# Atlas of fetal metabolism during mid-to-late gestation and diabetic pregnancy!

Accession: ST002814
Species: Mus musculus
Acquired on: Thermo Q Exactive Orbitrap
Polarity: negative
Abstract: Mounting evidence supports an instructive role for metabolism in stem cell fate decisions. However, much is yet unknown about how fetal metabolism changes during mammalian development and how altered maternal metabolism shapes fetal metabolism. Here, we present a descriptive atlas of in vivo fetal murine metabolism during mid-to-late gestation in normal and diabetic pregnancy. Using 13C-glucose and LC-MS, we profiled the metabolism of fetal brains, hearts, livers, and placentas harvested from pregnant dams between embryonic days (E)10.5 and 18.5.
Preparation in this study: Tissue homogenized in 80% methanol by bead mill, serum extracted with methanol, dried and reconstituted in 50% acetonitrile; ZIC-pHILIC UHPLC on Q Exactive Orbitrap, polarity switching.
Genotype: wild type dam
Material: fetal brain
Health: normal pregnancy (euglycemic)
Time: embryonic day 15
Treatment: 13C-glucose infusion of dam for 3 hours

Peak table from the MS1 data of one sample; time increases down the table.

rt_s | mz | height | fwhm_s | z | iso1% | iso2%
1333 | 182.995 | 1.8e4 | 47 | - | - | -
1333 | 192.974 | 1.5e4 | 155 | - | - | -
1337 | 182.895 | 5.0e4 | 45 | - | - | -
1337 | 94.982 | 1.3e4 | 38 | - | - | -
1344 | 312.909 | 1.6e4 | 142 | - | - | -
1344 | 133.017 | 1.4e4 | 214 | - | - | -
1347 | 176.935 | 5.1e4 | 162 | - | - | -
1347 | 168.960 | 3.7e4 | 159 | - | - | -
1351 | 198.948 | 1.8e4 | 156 | - | - | -
1351 | 190.918 | 1.6e4 | 142 | - | - | -
1354 | 90.970 | 2.2e5 | 197 | - | - | -
1354 | 74.992 | 6.5e4 | 204 | - | - | -
1354 | 95.024 | 1.9e4 | 72 | - | - | -
1354 | 99.018 | 1.5e4 | 69 | - | - | -
1357 | 156.942 | 2.0e5 | 159 | - | - | -
1357 | 140.964 | 1.2e5 | 159 | 1 | 14 | -
1357 | 134.960 | 5.3e4 | 180 | - | - | -
1357 | 114.950 | 4.2e4 | 190 | - | - | -
1357 | 148.960 | 2.9e4 | 138 | - | - | -
1357 | 158.975 | 2.3e4 | 159 | - | - | -
1357 | 214.933 | 2.0e4 | 131 | - | - | -
1357 | 188.953 | 1.9e4 | 131 | - | - | -
1357 | 132.983 | 1.8e4 | 107 | - | - | -
1357 | 256.890 | 1.8e4 | 138 | - | - | -
1357 | 305.993 | 1.8e4 | 141 | - | - | -
1357 | 172.975 | 1.4e4 | 128 | - | - | -
1361 | 122.966 | 2.1e5 | 182 | - | - | -
1361 | 222.914 | 1.2e5 | 155 | - | - | -
1361 | 184.966 | 1.2e5 | 196 | - | - | -
1361 | 180.957 | 9.6e4 | 159 | 1 | 13 | -
1361 | 109.039 | 7.3e4 | 65 | - | - | -
1361 | 246.929 | 6.8e4 | 159 | - | - | -
1361 | 83.024 | 4.9e4 | 61 | - | - | -
1361 | 162.959 | 3.9e4 | 162 | - | - | -
1361 | 136.050 | 3.8e4 | 65 | - | - | -
1361 | 125.034 | 3.4e4 | 65 | - | - | -
1361 | 268.070 | 2.8e4 | 152 | - | - | -
1361 | 134.034 | 2.8e4 | 27 | - | - | -
1361 | 121.039 | 2.8e4 | 166 | - | - | -
1361 | 148.050 | 2.8e4 | 58 | - | - | -
1361 | 262.907 | 2.7e4 | 138 | - | - | -
1361 | 122.034 | 2.7e4 | 61 | - | - | -
1361 | 113.034 | 2.5e4 | 61 | - | - | -
1361 | 328.877 | 2.5e4 | 169 | - | - | -
1361 | 110.034 | 2.2e4 | 65 | - | - | -
1361 | 107.024 | 2.1e4 | 62 | - | - | -
1361 | 127.050 | 2.1e4 | 183 | - | - | -
1361 | 114.018 | 2.1e4 | 123 | - | - | -
1361 | 97.039 | 2.0e4 | 68 | - | - | -
1361 | 166.060 | 2.0e4 | 113 | - | - | -
1361 | 108.019 | 1.8e4 | 55 | - | - | -
1361 | 124.050 | 1.7e4 | 30 | - | - | -
1361 | 290.016 | 1.6e4 | 131 | - | - | -
1361 | 312.901 | 1.6e4 | 159 | - | - | -
1361 | 82.028 | 1.6e4 | 109 | - | - | -
1361 | 175.061 | 1.4e4 | 69 | - | - | -
1361 | 238.947 | 1.4e4 | 145 | - | - | -
1361 | 139.050 | 1.4e4 | 75 | - | - | -
1361 | 288.886 | 1.4e4 | 37 | - | - | -
1361 | 164.045 | 1.3e4 | 51 | - | - | -
1361 | 206.936 | 1.3e4 | 155 | - | - | -
1364 | 188.938 | 1.7e5 | 179 | - | - | -
1364 | 228.931 | 1.1e5 | 175 | - | - | -
1364 | 106.039 | 1.1e5 | 33 | - | - | -
1364 | 166.956 | 7.4e4 | 182 | - | - | -
1364 | 312.010 | 5.3e4 | 154 | - | - | -
1364 | 294.902 | 3.8e4 | 175 | - | - | -
1364 | 132.055 | 2.3e4 | 61 | - | - | -
1364 | 163.061 | 1.9e4 | 89 | - | - | -
1364 | 334.894 | 1.9e4 | 168 | - | - | -
1364 | 107.035 | 1.6e4 | 37 | - | - | -
1364 | 105.044 | 1.4e4 | 20 | - | - | -
1364 | 150.066 | 1.4e4 | 24 | - | - | -
1367 | 290.028 | 5.1e4 | 158 | - | - | -
1371 | 116.927 | 2.1e5 | 26 | - | - | -
1371 | 235.120 | 5.3e4 | 23 | - | - | -
1371 | 195.905 | 4.2e4 | 23 | - | - | -
1371 | 272.882 | 3.8e4 | 27 | - | - | -
1371 | 292.191 | 3.4e4 | 23 | - | - | -
1371 | 117.927 | 2.4e4 | 33 | - | - | -
1371 | 377.982 | 2.1e4 | 43 | - | - | -
1371 | 299.258 | 1.7e4 | 20 | - | - | -
1371 | 436.825 | 1.4e4 | 33 | - | - | -
1371 | 167.052 | 1.3e4 | 30 | - | - | -
1371 | 94.955 | 1.3e4 | 27 | - | - | -
1374 | 328.924 | 1.8e5 | 185 | 1 | 16 | -
1374 | 406.901 | 1.8e5 | 27 | 1 | 20 | 13
1374 | 232.924 | 1.6e5 | 23 | - | - | -
1374 | 154.946 | 1.5e5 | 26 | - | - | -
1374 | 95.979 | 1.2e5 | 219 | - | - | -
1374 | 173.956 | 1.2e5 | 26 | 1 | 11 | -
1374 | 490.872 | 1.1e5 | 20 | 1 | 12 | 95
1374 | 297.152 | 1.0e5 | 23 | 1 | 18 | -
1374 | 174.953 | 8.1e4 | 26 | - | - | -
1374 | 339.198 | 6.3e4 | 20 | - | - | -
1374 | 488.875 | 6.1e4 | 20 | - | - | -
1374 | 392.862 | 4.7e4 | 26 | 1 | 22 | -
1374 | 265.147 | 4.3e4 | 23 | - | - | -
1374 | 494.866 | 4.1e4 | 20 | - | - | -
1374 | 414.844 | 3.8e4 | 26 | - | - | -
1374 | 318.903 | 3.0e4 | 20 | - | - | -
1374 | 272.018 | 3.0e4 | 175 | - | - | -
1374 | 316.906 | 2.5e4 | 16 | - | - | -
1374 | 221.153 | 2.3e4 | 23 | - | - | -
1374 | 498.826 | 1.7e4 | 20 | - | - | -
1374 | 148.951 | 1.7e4 | 16 | - | - | -
1374 | 276.196 | 1.6e4 | 16 | - | - | -
1374 | 361.259 | 1.6e4 | 23 | - | - | -
1374 | 428.871 | 1.5e4 | 13 | - | - | -
1374 | 430.870 | 1.5e4 | 16 | - | - | -
1374 | 292.890 | 1.5e4 | 16 | - | - | -
1374 | 234.920 | 1.5e4 | 16 | - | - | -
1374 | 525.972 | 1.4e4 | 50 | - | - | -
1374 | 110.998 | 1.3e4 | 13 | - | - | -
1377 | 189.130 | 6.7e4 | 23 | - | - | -
1377 | 226.180 | 4.2e4 | 26 | - | - | -
1377 | 134.972 | 4.0e4 | 54 | - | - | -
1377 | 208.933 | 3.8e4 | 27 | - | - | -
1377 | 485.132 | 3.4e4 | 20 | - | - | -
1377 | 310.901 | 3.2e4 | 23 | - | - | -
1377 | 194.939 | 3.2e4 | 43 | - | - | -
1377 | 499.148 | 3.1e4 | 20 | - | - | -
1377 | 484.878 | 2.5e4 | 30 | - | - | -
1377 | 207.011 | 2.5e4 | 23 | - | - | -
1377 | 264.160 | 2.2e4 | 26 | - | - | -
1377 | 233.923 | 2.0e4 | 23 | - | - | -
1377 | 166.029 | 1.9e4 | 44 | - | - | -
1377 | 388.890 | 1.6e4 | 30 | - | - | -
1377 | 510.874 | 1.6e4 | 44 | - | - | -
1377 | 156.954 | 1.6e4 | 30 | - | - | -
1377 | 195.101 | 1.3e4 | 33 | - | - | -
1380 | 235.180 | 8.6e4 | 23 | 1 | 17 | -
1380 | 235.952 | 6.2e4 | 37 | - | - | -
1380 | 247.180 | 3.1e4 | 23 | - | - | -
1380 | 182.996 | 2.8e4 | 34 | - | - | -
1380 | 160.075 | 2.2e4 | 20 | - | - | -
1380 | 79.955 | 2.2e4 | 60 | - | - | -
1380 | 133.064 | 2.1e4 | 20 | - | - | -
1380 | 167.117 | 2.0e4 | 30 | - | - | -
1380 | 248.165 | 1.6e4 | 20 | - | - | -
1380 | 210.930 | 1.5e4 | 30 | - | - | -
1380 | 313.930 | 1.5e4 | 33 | - | - | -
1380 | 316.044 | 1.5e4 | 112 | - | - | -
1380 | 236.165 | 1.5e4 | 30 | - | - | -
1384 | 248.972 | 5.0e4 | 17 | - | - | -
1384 | 205.158 | 3.8e4 | 23 | - | - | -
1384 | 123.901 | 2.9e4 | 37 | - | - | -
1384 | 158.910 | 2.7e4 | 24 | - | - | -
1384 | 105.934 | 2.6e4 | 40 | - | - | -
1384 | 160.910 | 2.1e4 | 44 | - | - | -
1384 | 398.871 | 1.6e4 | 80 | - | - | -
1384 | 94.976 | 1.6e4 | 43 | - | - | -
1384 | 329.287 | 1.6e4 | 23 | - | - | -
1387 | 191.018 | 7.2e4 | 55 | 1 | 22 | 23
1387 | 411.088 | 6.6e4 | 55 | 1 | 19 | -
1387 | 163.111 | 2.8e4 | 17 | - | - | -
1387 | 233.190 | 2.1e4 | 17 | - | - | -
1391 | 343.062 | 4.1e4 | 59 | - | - | -
1391 | 209.029 | 1.6e4 | 73 | - | - | -
1394 | 182.955 | 8.9e4 | 175 | - | - | -
1394 | 182.898 | 8.0e4 | 41 | - | - | -
1394 | 184.893 | 2.7e4 | 25 | - | - | -
1394 | 120.044 | 2.5e4 | 31 | - | - | -
1394 | 116.933 | 2.0e4 | 146 | - | - | -
1394 | 200.910 | 1.4e4 | 100 | - | - | -
1394 | 133.013 | 1.3e4 | 198 | - | - | -
1401 | 358.879 | 2.7e4 | 188 | - | - | -
1401 | 96.983 | 2.4e4 | 145 | - | - | -
1401 | 167.052 | 1.4e4 | 32 | - | - | -
1404 | 183.028 | 9.1e4 | 25 | - | - | -
1404 | 185.027 | 3.1e4 | 32 | - | - | -
1404 | 95.004 | 2.4e4 | 32 | - | - | -
1404 | 182.981 | 2.0e4 | 44 | - | - | -
1404 | 306.075 | 1.8e4 | 85 | - | - | -
1408 | 182.954 | 9.4e4 | 104 | - | - | -
1408 | 182.895 | 5.3e4 | 18 | - | - | -
1408 | 114.935 | 4.9e4 | 157 | - | - | -
1408 | 94.969 | 3.0e4 | 73 | - | - | -
1408 | 182.996 | 2.6e4 | 72 | - | - | -
1408 | 166.029 | 2.3e4 | 70 | - | - | -
1408 | 95.003 | 1.8e4 | 118 | - | - | -
1408 | 94.976 | 1.7e4 | 127 | - | - | -
1415 | 182.947 | 1.7e4 | 36 | - | - | -
1415 | 182.982 | 1.5e4 | 51 | - | - | -
1415 | 186.517 | 1.3e4 | 67 | - | - | -
1419 | 336.897 | 7.2e4 | 157 | 1 | 26 | 16
1419 | 186.932 | 2.3e4 | 125 | - | - | -
1419 | 398.019 | 2.1e4 | 118 | - | - | -
1419 | 140.010 | 1.6e4 | 110 | - | - | -
1422 | 184.894 | 3.0e4 | 61 | - | - | -
1422 | 182.940 | 2.6e4 | 54 | - | - | -
1422 | 182.927 | 2.1e4 | 32 | - | - | -
1422 | 165.997 | 1.6e4 | 40 | - | - | -
1426 | 182.898 | 9.0e4 | 58 | - | - | -
1426 | 184.937 | 5.9e4 | 139 | - | - | -
1426 | 94.970 | 2.5e4 | 36 | - | - | -
1426 | 94.954 | 2.3e4 | 83 | - | - | -
1426 | 94.982 | 1.8e4 | 87 | - | - | -
1426 | 109.940 | 1.7e4 | 97 | - | - | -
1426 | 166.060 | 1.6e4 | 73 | - | - | -
